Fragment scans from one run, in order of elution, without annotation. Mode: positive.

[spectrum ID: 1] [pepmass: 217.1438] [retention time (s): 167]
mz	intensity
95.0492	1.000
95.0860	0.579
97.1029	0.763
111.0418	0.526
131.1321	0.816
152.0549	0.474
157.0593	0.605
162.9482	0.763
173.0841	0.869
174.0873	0.566
183.1140	0.579
198.9338	0.907
200.2003	0.737
201.0929	0.619
$$$$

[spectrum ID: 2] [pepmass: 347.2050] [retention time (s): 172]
mz	intensity
89.0628	0.177
135.0837	0.120
151.0954	0.150
153.0592	0.116
177.0108	0.106
196.9228	0.106
209.1585	0.112
226.0911	0.106
280.0274	0.108
307.1102	0.161
313.1545	0.110
313.2004	0.152
345.1841	0.146
347.2042	1.000
$$$$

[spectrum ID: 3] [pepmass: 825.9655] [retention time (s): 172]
mz	intensity
177.0161	0.247
180.9255	0.220
284.9019	0.243
337.9059	0.220
349.1616	0.290
379.0385	0.232
389.1327	0.232
469.9252	0.232
508.2111	0.278
545.2058	0.212
583.9084	0.278
590.1891	0.247
693.9461	0.239
825.9621	1.000
$$$$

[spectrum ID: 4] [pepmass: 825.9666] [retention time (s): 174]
mz	intensity
102.9778	0.333
263.9143	0.237
283.1899	0.237
362.1551	0.301
379.1624	0.249
401.1174	0.269
492.1132	0.241
542.2321	0.261
568.5336	0.269
596.1978	0.225
629.2152	0.249
748.7268	0.281
782.2534	0.249
825.9674	1.000
$$$$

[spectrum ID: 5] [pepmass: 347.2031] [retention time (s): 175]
mz	intensity
137.0594	0.487
151.0368	0.723
167.0851	0.268
177.0570	0.268
182.1093	0.268
209.1144	0.312
229.1173	0.272
279.0437	0.272
283.1030	0.299
301.1046	0.268
326.1302	0.290
331.1171	0.268
345.1319	0.308
347.2057	1.000
$$$$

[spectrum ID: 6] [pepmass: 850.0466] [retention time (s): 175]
mz	intensity
230.9233	0.392
266.9343	0.506
307.1053	0.437
343.0980	0.500
367.1890	0.481
369.1857	0.607
377.1600	0.380
435.2211	0.392
462.0696	0.399
505.1647	0.481
519.1765	0.430
789.9900	0.411
808.0033	1.000
808.9875	0.797
$$$$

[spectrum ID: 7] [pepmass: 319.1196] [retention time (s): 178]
mz	intensity
107.0850	0.524
130.0621	0.516
151.0402	1.000
167.0338	0.589
170.0792	0.516
213.0995	0.524
223.1358	0.605
241.0152	0.548
243.0998	0.508
263.0617	0.532
273.1114	0.879
283.1468	0.621
301.1116	0.702
319.1218	0.564
$$$$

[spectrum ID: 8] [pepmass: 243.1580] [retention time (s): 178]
mz	intensity
97.0971	0.968
107.0829	0.742
119.0840	0.742
121.0969	0.661
122.0680	1.000
161.1011	0.709
185.0804	0.984
189.1116	0.758
190.0955	0.677
207.0994	0.807
207.1361	0.774
223.0972	0.661
225.1178	0.677
235.0835	0.903
$$$$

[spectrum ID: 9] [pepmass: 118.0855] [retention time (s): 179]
mz	intensity
76.0256	0.347
100.0298	0.341
118.0878	1.000
$$$$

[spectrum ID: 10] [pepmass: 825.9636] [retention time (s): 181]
mz	intensity
161.0632	0.379
263.9030	0.458
315.8976	0.346
337.8971	0.353
363.1130	0.346
469.9407	0.418
481.2113	0.359
495.0857	0.359
519.0917	0.412
567.6098	0.386
582.9166	0.686
756.1486	0.399
780.1035	0.366
825.9719	1.000
$$$$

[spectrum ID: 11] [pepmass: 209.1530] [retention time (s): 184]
mz	intensity
105.0886	0.544
107.0932	0.564
114.1001	0.604
123.0760	0.564
134.1059	0.624
135.0815	0.525
149.0936	0.505
151.1110	1.000
157.0370	0.614
167.1443	0.663
168.1404	0.564
173.1407	0.644
175.0958	0.505
181.0165	0.713
$$$$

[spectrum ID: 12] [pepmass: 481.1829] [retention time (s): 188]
mz	intensity
137.0604	1.000
147.0880	0.401
151.0759	0.531
161.0556	0.314
197.0958	0.333
212.0810	0.319
221.0559	0.300
232.0937	0.333
283.1330	0.309
297.1135	0.420
303.1709	0.314
305.1331	0.382
391.1470	0.319
479.0810	0.314
$$$$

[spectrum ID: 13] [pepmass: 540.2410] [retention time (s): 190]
mz	intensity
123.0473	0.257
141.0752	0.265
163.0757	0.713
171.0814	0.239
177.0919	0.695
178.0970	0.386
221.1139	1.000
245.0503	0.276
255.0969	0.294
287.1277	0.357
305.1438	0.257
331.1526	0.717
489.1545	0.243
510.0056	0.243
$$$$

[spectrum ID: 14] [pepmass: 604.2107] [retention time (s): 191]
mz	intensity
105.0723	0.328
213.0840	0.343
230.0722	0.318
245.1997	0.348
253.0404	0.288
265.1047	0.288
323.1824	0.358
335.1161	0.288
370.2276	0.313
381.1005	0.273
401.2650	0.278
415.0562	0.439
501.7074	0.338
604.2103	1.000
$$$$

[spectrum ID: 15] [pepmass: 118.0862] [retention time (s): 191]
mz	intensity
82.9594	0.014
118.0866	1.000
$$$$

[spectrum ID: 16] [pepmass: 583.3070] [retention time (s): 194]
mz	intensity
140.0688	0.389
151.0344	0.416
207.0766	0.389
219.1097	0.497
241.9884	0.523
275.7593	0.557
319.1354	0.396
325.1653	0.396
395.2029	1.000
396.2014	0.799
397.0907	0.396
435.1695	0.604
512.2844	0.483
581.3082	0.389
$$$$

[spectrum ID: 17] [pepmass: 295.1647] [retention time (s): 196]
mz	intensity
127.0799	0.216
131.0865	0.180
149.8323	0.174
151.0734	0.200
153.0738	0.210
195.1395	0.236
217.1629	0.203
219.2567	0.233
243.1741	0.177
247.1364	0.190
277.1546	0.325
278.1610	0.200
279.1575	0.210
295.1657	1.000
$$$$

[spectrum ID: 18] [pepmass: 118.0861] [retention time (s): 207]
mz	intensity
103.9080	0.061
118.0855	1.000
$$$$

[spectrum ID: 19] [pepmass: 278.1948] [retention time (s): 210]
mz	intensity
105.0662	0.536
121.0401	0.556
135.0792	0.567
137.0991	0.639
139.1199	0.598
168.0347	0.495
193.1004	1.000
205.0846	0.536
205.1558	0.485
211.0027	0.639
233.1350	0.536
234.1415	0.660
243.1836	0.546
260.1574	0.515
$$$$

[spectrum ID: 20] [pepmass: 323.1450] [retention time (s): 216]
mz	intensity
95.0512	0.157
111.0984	0.145
115.0790	0.214
117.0880	0.166
176.0654	0.134
244.1673	0.181
264.0452	0.151
265.0281	0.187
269.1476	0.154
299.0145	0.199
306.2108	0.169
307.1821	0.178
321.1201	0.181
323.1454	1.000
$$$$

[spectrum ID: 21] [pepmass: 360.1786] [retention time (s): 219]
mz	intensity
105.0329	0.644
125.0911	0.386
133.0972	0.411
147.0760	0.399
151.1150	0.472
163.0754	1.000
191.1082	0.362
209.1155	0.362
217.1191	0.344
223.0289	0.362
249.1815	0.362
325.1760	0.448
325.2047	0.583
343.1168	0.534
$$$$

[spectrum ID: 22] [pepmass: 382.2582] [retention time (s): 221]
mz	intensity
111.0795	0.306
178.1129	0.328
179.1038	0.322
183.1060	0.406
201.1352	0.272
256.1775	0.267
278.1246	0.278
280.0940	0.289
331.2299	0.294
349.2100	0.278
365.1159	0.289
365.2260	0.328
367.2728	0.328
382.2531	1.000
$$$$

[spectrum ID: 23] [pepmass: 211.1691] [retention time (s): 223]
mz	intensity
85.0309	0.602
110.1074	0.540
119.0884	0.513
129.0914	0.575
131.0707	0.540
134.0990	0.566
137.0991	0.522
149.0598	1.000
151.0955	0.602
151.1457	0.522
152.1138	0.496
174.1346	0.566
193.1547	0.832
211.1655	0.929
$$$$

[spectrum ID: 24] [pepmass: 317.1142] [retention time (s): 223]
mz	intensity
97.0266	0.373
99.0441	0.366
107.0478	0.515
108.0585	0.552
111.1214	0.381
115.0406	0.522
119.0819	0.470
176.1181	0.478
177.0136	0.604
185.0939	0.418
232.0727	0.410
253.1417	0.373
260.0965	1.000
284.1664	0.627
$$$$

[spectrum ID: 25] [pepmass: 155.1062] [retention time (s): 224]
mz	intensity
84.9576	0.517
95.0880	0.377
110.0699	0.524
113.9600	0.295
120.9876	0.459
140.0100	0.615
155.1089	1.000
$$$$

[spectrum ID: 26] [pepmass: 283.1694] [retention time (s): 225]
mz	intensity
95.0822	0.227
97.0991	0.314
107.0480	1.000
108.0540	0.327
119.0862	0.245
125.0600	0.264
139.0707	0.218
163.1412	0.214
205.1245	0.309
212.0780	0.241
213.0898	0.273
226.0883	0.268
232.0031	0.209
267.1586	0.241
$$$$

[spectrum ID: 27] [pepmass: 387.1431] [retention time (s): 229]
mz	intensity
167.0755	0.557
177.0532	0.613
191.0725	0.766
195.0678	0.597
205.0724	0.564
207.0851	0.573
250.0607	0.661
263.0737	0.548
291.0964	0.597
319.0927	0.774
337.1053	0.976
353.2277	0.532
369.1340	1.000
370.1374	0.541
$$$$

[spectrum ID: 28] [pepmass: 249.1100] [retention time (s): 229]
mz	intensity
96.0928	0.451
97.9884	0.465
99.0441	0.289
107.0870	0.416
107.1014	0.394
109.0980	0.218
131.0661	0.423
153.0960	0.317
174.0847	0.373
244.8791	0.042
249.1129	1.000
$$$$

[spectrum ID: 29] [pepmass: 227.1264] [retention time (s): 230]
mz	intensity
97.0677	0.474
117.0664	0.384
121.0974	0.384
123.9354	0.586
127.1113	0.353
136.1208	0.602
140.0476	0.398
149.0637	0.391
183.1302	0.444
203.0654	0.384
210.1372	0.451
210.1689	0.556
215.0676	0.398
227.1245	1.000
$$$$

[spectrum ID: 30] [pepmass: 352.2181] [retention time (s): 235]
mz	intensity
83.0881	0.555
95.0822	0.484
101.0744	0.619
151.0394	0.397
173.0817	0.532
173.1314	0.397
211.1241	0.373
213.1385	0.413
235.1538	0.532
281.1966	0.405
289.0984	0.413
289.1931	0.413
292.0534	0.571
352.2170	1.000
$$$$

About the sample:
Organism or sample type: Homo sapiens
Instrument: maXis
Treatment: personal products resumed
Clinical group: healthy
Material: skin swab, Foot
Time: week 8
Method: C18 positive ESI, maXis Q-TOF
Data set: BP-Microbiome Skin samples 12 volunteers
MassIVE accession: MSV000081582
